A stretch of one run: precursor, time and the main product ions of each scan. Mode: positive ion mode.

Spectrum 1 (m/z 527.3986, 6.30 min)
227.200=1.000 | 509.369=0.145 | 228.203=0.143 | 527.398=0.048 | 510.372=0.043 | 133.085=0.026 | 89.059=0.023

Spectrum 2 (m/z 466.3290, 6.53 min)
466.332=1.000 | 294.316=0.544 | 312.327=0.184 | 295.317=0.173 | 227.198=0.110 | 464.303=0.091 | 407.236=0.089 | 463.298=0.086 | 155.011=0.079 | 423.291=0.077

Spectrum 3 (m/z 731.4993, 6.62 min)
227.200=1.000 | 731.507=0.235 | 228.202=0.168 | 133.085=0.100 | 253.214=0.045 | 89.060=0.042 | 131.085=0.036 | 437.192=0.034 | 374.860=0.029 | 729.408=0.029

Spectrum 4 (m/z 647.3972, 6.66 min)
647.401=1.000 | 644.444=0.142 | 228.203=0.109 | 227.200=0.108 | 645.398=0.075 | 525.347=0.050 | 255.227=0.048 | 644.401=0.035 | 645.854=0.035 | 144.074=0.034

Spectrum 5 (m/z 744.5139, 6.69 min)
227.200=1.000 | 744.515=0.705 | 133.085=0.083 | 87.042=0.078 | 283.148=0.057 | 109.100=0.054 | 203.185=0.054 | 199.119=0.051 | 215.186=0.047 | 177.111=0.046

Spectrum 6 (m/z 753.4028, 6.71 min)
753.403=1.000 | 749.464=0.410 | 750.478=0.393 | 751.420=0.317 | 693.382=0.300 | 751.479=0.210 | 325.276=0.197 | 133.089=0.159 | 573.334=0.155 | 513.317=0.151

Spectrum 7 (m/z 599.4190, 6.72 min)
227.199=1.000 | 599.417=0.161 | 228.204=0.109 | 255.236=0.072 | 89.059=0.025

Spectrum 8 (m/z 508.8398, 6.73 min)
255.230=1.000 | 227.199=0.614 | 256.234=0.260 | 89.058=0.182 | 133.085=0.139 | 177.110=0.068 | 507.294=0.050 | 232.133=0.049 | 508.836=0.046 | 171.137=0.040

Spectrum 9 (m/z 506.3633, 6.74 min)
255.231=1.000 | 256.233=0.325 | 227.201=0.321 | 188.103=0.088 | 177.111=0.084 | 133.081=0.073 | 210.114=0.062 | 89.058=0.056 | 85.104=0.052 | 500.315=0.048

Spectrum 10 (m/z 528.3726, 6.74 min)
255.232=1.000 | 177.111=0.131 | 256.233=0.128 | 221.140=0.123 | 526.434=0.105 | 133.083=0.090 | 121.103=0.058 | 253.218=0.051 | 211.202=0.042 | 85.099=0.040

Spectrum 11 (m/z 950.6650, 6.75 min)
255.231=1.000 | 950.662=0.616 | 256.234=0.185 | 133.084=0.111 | 89.058=0.072 | 177.111=0.033 | 283.260=0.025 | 933.647=0.023

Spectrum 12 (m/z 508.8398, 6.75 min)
227.199=1.000 | 255.231=0.818 | 256.235=0.153 | 507.291=0.116 | 228.202=0.115 | 89.058=0.099 | 177.112=0.057 | 133.085=0.056 | 465.341=0.043 | 257.238=0.036

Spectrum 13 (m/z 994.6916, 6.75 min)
255.231=1.000 | 994.699=0.422 | 256.235=0.261 | 133.084=0.091 | 177.115=0.074 | 89.061=0.049 | 695.380=0.043 | 134.087=0.043 | 257.234=0.042 | 433.305=0.038

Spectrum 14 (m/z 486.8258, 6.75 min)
255.230=1.000 | 485.280=0.251 | 89.058=0.135 | 256.234=0.131 | 211.204=0.113 | 133.084=0.111 | 144.075=0.077 | 221.139=0.065 | 413.254=0.061 | 188.103=0.054

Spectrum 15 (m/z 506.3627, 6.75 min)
255.230=1.000 | 227.200=0.450 | 89.060=0.123 | 256.232=0.107 | 133.084=0.042 | 117.087=0.038 | 199.123=0.032 | 221.137=0.032 | 177.113=0.031 | 80.053=0.028

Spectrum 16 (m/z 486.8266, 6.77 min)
255.231=1.000 | 256.233=0.235 | 485.272=0.183 | 177.111=0.114 | 89.059=0.079 | 133.083=0.071 | 257.239=0.065 | 144.078=0.055 | 211.200=0.053 | 293.247=0.044

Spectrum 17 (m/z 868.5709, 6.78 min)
868.571=1.000 | 256.236=0.119 | 255.230=0.116 | 864.626=0.085 | 865.616=0.042 | 257.234=0.030 | 89.059=0.024 | 133.083=0.021 | 639.358=0.020 | 847.586=0.019

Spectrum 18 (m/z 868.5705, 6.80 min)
868.570=1.000 | 255.231=0.118 | 256.235=0.093 | 864.616=0.082 | 865.620=0.040 | 257.239=0.035 | 89.059=0.026 | 133.086=0.024 | 866.623=0.021 | 639.357=0.017

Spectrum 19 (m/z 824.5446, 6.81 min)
824.544=1.000 | 255.232=0.137 | 256.235=0.081 | 820.595=0.074 | 257.237=0.043 | 821.587=0.031 | 595.332=0.026 | 596.338=0.013

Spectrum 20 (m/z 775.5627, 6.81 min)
255.231=1.000 | 256.234=0.160 | 775.562=0.146 | 133.085=0.074 | 89.059=0.070 | 757.534=0.042 | 177.111=0.022

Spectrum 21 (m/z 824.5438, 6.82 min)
824.544=1.000 | 255.231=0.119 | 256.235=0.082 | 820.587=0.059 | 257.237=0.042 | 821.594=0.028 | 595.333=0.019 | 133.084=0.017 | 89.058=0.017 | 822.580=0.014

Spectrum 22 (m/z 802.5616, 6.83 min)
255.231=1.000 | 256.233=0.186 | 133.085=0.070 | 802.567=0.060 | 89.060=0.060 | 177.111=0.032

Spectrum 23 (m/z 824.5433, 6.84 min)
824.544=1.000 | 255.230=0.126 | 256.233=0.073 | 820.592=0.069 | 257.238=0.036 | 89.059=0.023 | 595.335=0.021 | 821.590=0.020 | 822.612=0.013 | 822.528=0.012

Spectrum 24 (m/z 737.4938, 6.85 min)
735.488=1.000 | 737.494=0.104

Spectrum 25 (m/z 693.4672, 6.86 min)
691.461=1.000 | 693.468=0.100

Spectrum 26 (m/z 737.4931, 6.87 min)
735.487=1.000 | 737.495=0.102

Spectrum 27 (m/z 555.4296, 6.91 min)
255.231=1.000 | 256.235=0.158 | 537.399=0.134 | 555.430=0.055 | 538.404=0.039 | 133.085=0.028 | 89.059=0.028

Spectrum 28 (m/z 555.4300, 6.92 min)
255.231=1.000 | 256.235=0.172 | 537.399=0.141 | 555.431=0.060 | 538.403=0.050 | 133.085=0.039 | 89.059=0.031

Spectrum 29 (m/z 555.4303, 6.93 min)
255.231=1.000 | 256.235=0.161 | 537.399=0.150 | 555.428=0.065 | 538.403=0.045 | 133.085=0.032 | 89.059=0.022

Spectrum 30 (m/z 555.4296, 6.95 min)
255.231=1.000 | 537.401=0.163 | 256.235=0.157 | 555.429=0.057 | 538.402=0.049 | 133.084=0.028 | 89.059=0.027

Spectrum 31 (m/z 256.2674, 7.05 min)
88.076=1.000 | 80.948=0.465 | 89.056=0.423 | 172.165=0.394 | 173.129=0.352 | 200.919=0.310 | 238.253=0.310 | 211.108=0.282

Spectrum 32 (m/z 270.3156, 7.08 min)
270.318=1.000 | 121.102=0.103 | 229.204=0.062 | 212.095=0.046

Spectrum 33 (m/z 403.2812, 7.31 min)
403.280=1.000 | 259.160=0.091 | 122.057=0.082 | 228.996=0.075 | 157.151=0.066 | 179.102=0.061 | 95.081=0.059 | 199.144=0.056 | 227.191=0.049 | 401.304=0.047

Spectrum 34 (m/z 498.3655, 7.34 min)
283.263=1.000 | 284.266=0.181 | 89.059=0.063 | 239.239=0.046 | 495.320=0.045 | 492.332=0.044 | 177.112=0.039 | 221.131=0.026 | 421.238=0.026 | 492.837=0.025

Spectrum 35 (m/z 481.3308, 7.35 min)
283.262=1.000 | 89.058=0.219 | 133.084=0.163 | 284.263=0.129 | 177.109=0.096 | 479.330=0.090 | 239.231=0.088 | 95.084=0.084 | 221.148=0.047 | 91.054=0.044

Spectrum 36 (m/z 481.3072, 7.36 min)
481.307=1.000 | 283.263=0.992 | 284.264=0.300 | 89.058=0.187 | 177.109=0.174 | 133.085=0.152 | 470.317=0.106 | 239.238=0.101 | 188.106=0.057 | 210.113=0.054

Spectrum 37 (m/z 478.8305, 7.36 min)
283.263=1.000 | 89.059=0.128 | 284.263=0.107 | 133.085=0.106 | 239.239=0.091 | 177.114=0.052 | 113.059=0.033 | 377.217=0.033 | 87.044=0.031 | 283.215=0.030

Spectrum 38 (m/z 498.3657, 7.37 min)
283.262=1.000 | 284.266=0.102 | 89.059=0.091 | 239.232=0.059 | 492.333=0.046 | 133.083=0.041 | 498.367=0.040 | 178.112=0.032 | 496.318=0.029 | 199.170=0.024

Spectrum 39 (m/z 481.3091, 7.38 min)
481.307=1.000 | 283.262=0.655 | 284.266=0.177 | 133.085=0.153 | 177.111=0.063 | 239.238=0.048 | 89.058=0.047 | 479.336=0.036 | 109.100=0.033 | 329.232=0.031

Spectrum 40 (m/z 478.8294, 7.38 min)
283.264=1.000 | 89.059=0.146 | 284.270=0.136 | 177.114=0.074 | 283.227=0.069 | 265.164=0.065 | 239.234=0.046 | 133.080=0.045 | 329.250=0.045 | 333.190=0.045

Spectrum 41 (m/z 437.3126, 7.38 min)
283.261=1.000 | 98.982=0.357 | 284.263=0.324 | 133.085=0.270 | 89.058=0.203 | 177.112=0.166 | 435.307=0.100 | 87.043=0.081 | 102.060=0.076 | 286.208=0.071

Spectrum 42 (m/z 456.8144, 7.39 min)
283.264=1.000 | 284.266=0.320 | 89.063=0.204 | 133.085=0.164 | 239.238=0.156 | 177.107=0.149 | 199.124=0.121 | 109.100=0.095 | 97.099=0.091 | 90.064=0.082

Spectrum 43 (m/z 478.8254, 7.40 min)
283.261=1.000 | 255.232=0.417 | 89.059=0.252 | 284.264=0.112 | 98.982=0.105 | 133.082=0.094 | 188.098=0.055 | 233.044=0.051 | 256.241=0.051 | 246.056=0.050

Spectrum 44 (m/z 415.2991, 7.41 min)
283.262=1.000 | 89.058=0.388 | 133.084=0.347 | 284.271=0.194 | 177.110=0.126 | 239.230=0.120 | 83.086=0.088 | 119.083=0.073 | 86.103=0.064 | 213.122=0.055

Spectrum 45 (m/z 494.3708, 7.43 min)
255.230=1.000 | 256.235=0.210 | 283.265=0.150 | 133.084=0.106 | 450.348=0.096 | 136.118=0.094 | 177.096=0.081 | 123.120=0.077 | 242.297=0.071 | 350.317=0.071

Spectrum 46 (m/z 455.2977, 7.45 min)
455.298=1.000 | 283.263=0.126 | 261.215=0.056 | 335.179=0.056 | 403.319=0.056 | 197.156=0.050 | 257.241=0.050 | 177.941=0.047 | 213.143=0.047 | 453.326=0.045

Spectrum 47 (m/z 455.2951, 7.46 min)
455.294=1.000 | 330.256=0.112 | 314.310=0.107 | 245.244=0.098 | 236.951=0.089 | 143.101=0.078 | 437.297=0.078 | 305.295=0.075 | 253.131=0.069 | 162.953=0.066

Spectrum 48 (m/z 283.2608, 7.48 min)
283.262=1.000 | 88.074=0.037 | 121.004=0.036 | 144.138=0.033 | 109.102=0.028 | 97.098=0.025 | 156.134=0.024

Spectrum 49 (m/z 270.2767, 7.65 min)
270.278=1.000 | 180.923=0.050 | 237.148=0.050

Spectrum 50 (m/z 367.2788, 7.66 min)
367.279=1.000 | 137.133=0.112 | 347.221=0.092 | 249.169=0.069 | 147.120=0.067 | 148.123=0.062 | 284.808=0.056 | 163.144=0.054 | 160.908=0.052 | 310.293=0.052

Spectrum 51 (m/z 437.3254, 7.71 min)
437.323=1.000 | 98.982=0.308 | 420.380=0.068 | 270.314=0.057 | 245.231=0.055 | 217.195=0.051 | 318.181=0.051 | 81.067=0.050 | 115.053=0.050 | 118.079=0.048

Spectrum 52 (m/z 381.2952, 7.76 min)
381.298=1.000 | 338.344=0.301 | 233.935=0.130 | 323.303=0.088 | 218.896=0.083 | 363.245=0.083 | 81.073=0.080 | 145.094=0.075 | 126.054=0.073 | 321.308=0.065

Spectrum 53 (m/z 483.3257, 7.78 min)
481.346=1.000 | 483.324=0.241 | 481.193=0.086 | 223.059=0.063 | 199.091=0.062 | 241.141=0.054 | 464.391=0.054 | 165.089=0.050 | 95.085=0.049 | 317.047=0.049

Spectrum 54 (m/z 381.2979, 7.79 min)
381.295=1.000 | 338.346=0.136 | 335.273=0.131 | 147.084=0.094 | 185.168=0.082 | 311.136=0.077 | 215.074=0.069 | 279.263=0.067 | 237.028=0.064 | 95.057=0.059

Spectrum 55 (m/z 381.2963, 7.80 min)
381.293=1.000 | 177.137=0.131 | 231.178=0.125 | 338.336=0.122 | 109.102=0.110 | 89.059=0.098 | 109.944=0.098 | 170.150=0.095 | 363.323=0.092 | 174.070=0.080

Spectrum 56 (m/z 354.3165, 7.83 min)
331.301=1.000 | 147.086=0.181 | 77.006=0.178 | 155.120=0.171 | 313.292=0.171 | 107.050=0.168 | 93.035=0.131 | 273.222=0.128 | 99.043=0.114 | 97.103=0.111

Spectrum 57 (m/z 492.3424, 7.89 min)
311.294=1.000 | 133.085=0.208 | 312.298=0.179 | 177.114=0.151 | 89.061=0.109 | 171.137=0.102 | 199.167=0.098 | 297.276=0.098 | 227.196=0.095 | 131.073=0.080

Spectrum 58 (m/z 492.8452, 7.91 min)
311.293=1.000 | 133.083=0.285 | 312.292=0.162 | 89.059=0.150 | 177.111=0.115 | 227.198=0.113 | 131.067=0.073 | 484.334=0.073 | 297.278=0.066 | 188.106=0.065

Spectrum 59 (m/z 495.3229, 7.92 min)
495.321=1.000 | 311.292=0.849 | 312.297=0.182 | 177.112=0.153 | 133.085=0.135 | 89.060=0.074 | 267.269=0.055 | 210.112=0.044 | 171.142=0.043 | 221.141=0.042

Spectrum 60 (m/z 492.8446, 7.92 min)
311.293=1.000 | 312.299=0.222 | 89.059=0.198 | 171.137=0.094 | 177.113=0.081 | 133.086=0.065 | 95.083=0.053 | 484.841=0.045 | 210.112=0.044 | 465.439=0.040

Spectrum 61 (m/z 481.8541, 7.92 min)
311.294=1.000 | 463.402=0.153 | 97.099=0.131 | 133.088=0.131 | 312.287=0.091 | 313.296=0.089 | 177.113=0.082 | 227.198=0.077 | 309.191=0.077 | 479.847=0.074

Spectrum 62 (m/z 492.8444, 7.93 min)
311.295=1.000 | 312.298=0.375 | 133.085=0.163 | 267.266=0.108 | 95.084=0.096 | 177.111=0.092 | 89.058=0.081 | 340.211=0.064 | 81.069=0.056 | 99.119=0.055

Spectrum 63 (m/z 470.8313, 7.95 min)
311.292=1.000 | 133.083=0.135 | 312.291=0.127 | 267.269=0.123 | 89.060=0.096 | 177.110=0.070 | 353.227=0.061 | 243.275=0.050 | 444.368=0.044 | 95.084=0.042

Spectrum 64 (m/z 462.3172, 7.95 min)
311.296=1.000 | 263.275=0.177 | 171.145=0.161 | 133.084=0.127 | 166.089=0.127 | 312.298=0.125 | 89.061=0.101 | 267.265=0.088 | 167.182=0.086 | 179.798=0.086

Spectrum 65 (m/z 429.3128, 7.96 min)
311.294=1.000 | 133.085=0.452 | 89.059=0.405 | 227.202=0.215 | 177.112=0.207 | 312.301=0.207 | 267.265=0.153 | 95.087=0.145 | 178.108=0.091 | 111.114=0.089

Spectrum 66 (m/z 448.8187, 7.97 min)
311.292=1.000 | 227.197=0.242 | 89.058=0.227 | 255.223=0.160 | 133.085=0.157 | 312.286=0.142 | 325.288=0.132 | 267.269=0.127 | 85.103=0.125 | 160.980=0.125

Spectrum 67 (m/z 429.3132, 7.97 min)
311.292=1.000 | 177.112=0.231 | 312.296=0.217 | 133.085=0.150 | 89.057=0.140 | 95.086=0.108 | 265.167=0.100 | 426.363=0.100 | 171.136=0.091 | 183.171=0.073

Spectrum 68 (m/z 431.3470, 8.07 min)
311.295=1.000 | 312.293=0.137 | 165.093=0.115 | 429.776=0.095 | 166.079=0.083 | 262.088=0.067 | 85.100=0.062 | 198.984=0.060 | 174.980=0.052 | 269.128=0.052

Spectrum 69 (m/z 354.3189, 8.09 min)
331.303=1.000 | 354.316=0.467 | 117.071=0.240 | 313.285=0.207 | 332.309=0.177 | 349.310=0.087 | 131.090=0.083 | 350.315=0.076 | 314.297=0.073 | 135.079=0.066

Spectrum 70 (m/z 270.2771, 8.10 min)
270.276=1.000 | 252.273=0.105 | 234.085=0.098 | 90.043=0.083 | 209.177=0.068 | 81.069=0.058

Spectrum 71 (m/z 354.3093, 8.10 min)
331.304=1.000 | 117.071=0.377 | 313.292=0.282 | 101.042=0.234 | 131.085=0.234 | 113.077=0.156 | 332.303=0.133 | 147.081=0.127 | 75.023=0.114 | 286.029=0.110

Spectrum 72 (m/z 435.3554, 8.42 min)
98.982=1.000 | 191.105=0.205 | 98.952=0.136 | 164.080=0.109 | 326.792=0.083 | 281.139=0.081 | 165.082=0.076 | 229.001=0.073 | 433.310=0.073 | 261.081=0.058

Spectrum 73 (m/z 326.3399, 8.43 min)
326.338=1.000 | 284.296=0.232 | 98.982=0.118 | 306.193=0.080 | 287.299=0.076 | 133.088=0.069 | 285.298=0.069 | 286.286=0.066 | 286.305=0.066 | 324.364=0.059

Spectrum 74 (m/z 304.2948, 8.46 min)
80.045=1.000 | 229.963=0.620 | 302.317=0.480 | 245.047=0.420 | 113.056=0.360 | 283.034=0.320

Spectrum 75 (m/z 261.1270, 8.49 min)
261.128=1.000 | 259.284=0.092 | 231.030=0.075 | 187.886=0.058 | 223.870=0.053

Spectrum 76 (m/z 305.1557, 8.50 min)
305.151=1.000 | 115.052=0.283 | 82.070=0.274 | 189.175=0.265 | 140.067=0.257 | 303.083=0.248 | 131.079=0.230 | 149.109=0.212 | 80.049=0.150 | 140.956=0.142

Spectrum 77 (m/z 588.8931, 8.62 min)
227.201=1.000 | 588.892=0.592 | 585.900=0.369 | 586.920=0.333 | 309.277=0.275 | 183.177=0.239 | 228.201=0.224 | 573.479=0.216 | 586.413=0.200 | 302.205=0.184

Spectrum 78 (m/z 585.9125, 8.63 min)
227.199=1.000 | 585.906=0.655 | 228.198=0.199 | 582.380=0.196 | 301.196=0.177 | 558.017=0.141 | 583.941=0.141 | 190.904=0.116 | 200.028=0.110 | 117.058=0.099

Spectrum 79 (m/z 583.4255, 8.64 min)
227.199=1.000 | 581.384=0.126 | 198.069=0.110 | 244.142=0.085 | 177.108=0.079 | 244.923=0.079 | 271.230=0.074 | 81.069=0.072 | 403.296=0.072 | 97.095=0.065

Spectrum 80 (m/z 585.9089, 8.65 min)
227.198=1.000 | 585.911=0.441 | 583.929=0.429 | 228.202=0.394 | 255.226=0.299 | 583.433=0.295 | 284.816=0.197 | 175.124=0.193 | 199.164=0.189 | 161.124=0.161

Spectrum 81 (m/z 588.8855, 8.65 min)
227.200=1.000 | 588.885=0.618 | 586.405=0.263 | 586.903=0.256 | 228.202=0.203 | 585.902=0.156 | 587.278=0.136 | 186.136=0.133 | 339.324=0.133 | 310.305=0.130

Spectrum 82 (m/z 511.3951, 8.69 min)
511.400=1.000 | 509.559=0.065 | 283.254=0.062 | 203.076=0.055 | 205.090=0.054 | 257.261=0.054 | 223.204=0.049 | 421.225=0.047 | 299.306=0.043 | 189.167=0.040

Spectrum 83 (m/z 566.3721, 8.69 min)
566.375=1.000 | 227.200=0.651 | 311.291=0.185 | 323.211=0.174 | 282.290=0.144 | 564.379=0.134 | 197.133=0.124 | 415.294=0.121 | 199.174=0.117 | 145.066=0.111

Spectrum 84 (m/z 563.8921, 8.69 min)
227.196=1.000 | 282.275=0.507 | 563.897=0.453 | 309.324=0.360 | 255.236=0.340 | 310.312=0.335 | 183.176=0.296 | 562.324=0.281 | 561.317=0.276 | 199.166=0.251

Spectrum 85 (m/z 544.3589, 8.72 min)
544.357=1.000 | 227.201=0.497 | 188.104=0.104 | 210.103=0.104 | 202.167=0.097 | 154.121=0.094 | 159.078=0.091 | 399.301=0.088 | 271.232=0.082 | 367.230=0.082

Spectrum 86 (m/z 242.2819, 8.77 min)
242.283=1.000 | 175.357=0.166 | 192.387=0.051 | 208.467=0.050 | 240.233=0.046 | 240.504=0.038

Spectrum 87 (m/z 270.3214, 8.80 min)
212.126=1.000 | 85.102=0.965

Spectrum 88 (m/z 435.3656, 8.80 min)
98.983=1.000 | 116.995=0.108 | 105.073=0.097 | 228.998=0.088 | 205.125=0.086 | 90.967=0.079 | 419.173=0.072 | 179.027=0.063 | 239.142=0.061 | 285.183=0.059

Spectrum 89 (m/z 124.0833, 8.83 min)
124.085=1.000 | 124.038=0.126 | 123.088=0.045 | 123.117=0.030

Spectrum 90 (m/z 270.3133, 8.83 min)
270.315=1.000 | 190.900=0.104 | 91.055=0.072 | 83.086=0.058

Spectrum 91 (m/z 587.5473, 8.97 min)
587.550=1.000 | 584.427=0.095 | 366.269=0.077 | 153.171=0.068 | 87.045=0.066 | 145.100=0.061 | 203.137=0.053 | 261.170=0.051 | 228.198=0.050 | 334.238=0.050

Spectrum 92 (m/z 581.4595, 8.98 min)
283.266=1.000 | 279.223=0.746 | 579.241=0.729 | 579.354=0.729 | 579.544=0.695 | 535.507=0.644 | 236.232=0.576 | 121.099=0.559 | 299.328=0.559 | 325.240=0.542

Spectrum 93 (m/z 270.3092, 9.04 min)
270.313=1.000 | 210.132=0.064 | 85.101=0.051

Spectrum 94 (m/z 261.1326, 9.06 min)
261.130=1.000 | 205.186=0.059 | 242.881=0.054

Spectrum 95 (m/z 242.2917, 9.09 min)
85.100=1.000 | 213.171=0.309 | 127.147=0.248

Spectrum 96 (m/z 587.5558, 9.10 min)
587.547=1.000 | 259.138=0.095 | 370.438=0.093 | 352.264=0.079 | 277.187=0.067 | 165.099=0.065 | 289.215=0.065 | 584.536=0.065 | 273.188=0.061 | 585.520=0.061

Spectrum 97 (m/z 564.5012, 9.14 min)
282.278=1.000 | 310.311=0.956 | 299.305=0.260 | 564.499=0.181 | 281.294=0.167 | 327.336=0.166 | 283.280=0.160 | 311.315=0.137 | 309.328=0.091 | 561.321=0.055

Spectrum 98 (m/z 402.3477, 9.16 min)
402.346=1.000 | 138.065=0.377 | 137.060=0.334 | 136.052=0.191 | 111.114=0.110 | 303.814=0.087 | 139.068=0.082 | 189.239=0.079 | 399.363=0.074 | 229.914=0.069

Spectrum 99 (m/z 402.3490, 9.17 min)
402.350=1.000 | 137.057=0.364 | 138.067=0.294 | 177.093=0.215 | 400.324=0.134 | 150.068=0.129 | 136.048=0.084 | 109.059=0.079 | 190.896=0.079 | 246.180=0.079

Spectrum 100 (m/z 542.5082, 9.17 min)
542.509=1.000 | 524.504=0.578 | 525.521=0.316 | 252.270=0.302 | 506.512=0.281 | 271.285=0.265 | 539.429=0.203 | 523.494=0.171 | 87.045=0.161 | 254.247=0.157

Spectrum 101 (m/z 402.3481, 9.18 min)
402.347=1.000 | 177.092=0.356 | 137.058=0.171 | 138.066=0.106 | 223.170=0.095 | 159.077=0.080 | 400.293=0.078 | 122.106=0.059 | 360.326=0.054 | 136.052=0.052

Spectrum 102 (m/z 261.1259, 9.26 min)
191.002=1.000 | 133.052=0.892 | 231.031=0.702 | 149.094=0.649 | 233.883=0.595

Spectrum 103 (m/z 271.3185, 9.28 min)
231.135=1.000 | 212.052=0.392 | 171.890=0.353

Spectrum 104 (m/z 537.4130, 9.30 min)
537.406=1.000 | 281.294=0.396 | 282.283=0.241 | 198.908=0.123 | 283.293=0.108 | 139.146=0.105 | 535.423=0.105 | 220.152=0.100 | 145.080=0.097 | 299.315=0.092

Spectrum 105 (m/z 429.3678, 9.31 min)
429.371=1.000 | 165.090=0.503 | 427.307=0.384 | 167.071=0.330 | 177.089=0.143 | 163.110=0.129 | 235.129=0.106 | 135.115=0.093 | 137.095=0.093 | 119.082=0.073

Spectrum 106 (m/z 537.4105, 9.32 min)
537.413=1.000 | 282.282=0.808 | 97.101=0.283 | 281.297=0.228 | 255.227=0.150 | 198.906=0.124 | 236.241=0.117 | 90.974=0.114 | 76.038=0.111 | 208.118=0.101

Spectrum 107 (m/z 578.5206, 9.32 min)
578.512=1.000 | 299.313=0.155 | 576.491=0.145 | 119.085=0.132 | 333.280=0.129 | 163.155=0.123 | 575.358=0.114 | 233.170=0.107 | 87.042=0.104 | 251.199=0.101

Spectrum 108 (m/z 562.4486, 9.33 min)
310.313=1.000 | 282.279=0.787 | 559.378=0.427 | 562.442=0.342 | 309.324=0.251 | 559.519=0.178 | 283.285=0.156 | 281.300=0.113 | 560.522=0.113 | 299.303=0.102

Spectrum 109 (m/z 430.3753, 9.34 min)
430.380=1.000 | 233.164=0.679 | 163.104=0.667 | 165.090=0.629 | 179.067=0.629 | 167.070=0.592 | 85.096=0.543 | 177.132=0.420 | 205.118=0.407 | 291.304=0.407

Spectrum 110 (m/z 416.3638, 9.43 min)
416.363=1.000 | 151.074=0.466 | 123.082=0.218 | 152.076=0.175 | 150.072=0.162 | 191.103=0.162 | 219.139=0.154 | 192.109=0.124 | 177.089=0.122 | 176.081=0.090

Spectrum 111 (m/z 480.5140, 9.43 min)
480.517=1.000 | 256.258=0.080 | 98.982=0.065 | 228.236=0.037 | 258.269=0.036 | 411.168=0.033 | 117.091=0.031 | 87.041=0.027 | 436.990=0.027 | 282.220=0.025

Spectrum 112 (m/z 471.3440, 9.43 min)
411.326=1.000 | 425.324=1.000 | 363.163=0.828 | 101.057=0.743 | 89.057=0.657 | 400.996=0.657 | 428.356=0.657 | 451.326=0.657 | 121.102=0.600 | 320.210=0.600

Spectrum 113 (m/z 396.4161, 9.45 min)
396.418=1.000 | 144.137=0.104 | 178.014=0.069 | 107.086=0.063 | 320.278=0.063 | 358.276=0.058 | 377.327=0.056 | 145.133=0.050 | 377.227=0.050 | 337.236=0.048

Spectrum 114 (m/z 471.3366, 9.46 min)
471.336=1.000 | 104.992=0.128 | 177.111=0.112 | 327.173=0.098 | 165.092=0.072 | 119.006=0.063 | 283.172=0.063 | 133.030=0.060 | 89.060=0.053 | 188.089=0.051

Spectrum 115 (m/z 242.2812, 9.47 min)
242.282=1.000 | 85.101=0.121 | 221.047=0.066 | 163.123=0.032

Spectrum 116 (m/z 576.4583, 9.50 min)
576.453=1.000 | 573.359=0.235 | 87.043=0.148 | 225.987=0.118 | 247.204=0.112 | 203.118=0.098 | 556.500=0.098 | 293.220=0.092 | 416.278=0.092 | 229.102=0.087

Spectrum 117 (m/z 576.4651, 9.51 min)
576.469=1.000 | 573.371=0.160 | 574.369=0.132 | 517.406=0.085 | 540.682=0.085 | 212.870=0.080 | 122.067=0.078 | 419.001=0.078 | 461.336=0.073 | 518.990=0.070

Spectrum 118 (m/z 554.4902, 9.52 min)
536.505=1.000 | 264.266=0.968 | 538.528=0.771 | 312.255=0.648 | 552.433=0.626 | 537.511=0.562 | 518.494=0.419 | 282.283=0.394 | 252.264=0.361 | 284.297=0.329

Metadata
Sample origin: Homo sapiens
Mass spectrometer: maXis
Study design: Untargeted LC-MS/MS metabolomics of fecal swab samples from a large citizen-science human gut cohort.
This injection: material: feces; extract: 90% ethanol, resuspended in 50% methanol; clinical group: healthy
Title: AmericanGut3K dataset
Repository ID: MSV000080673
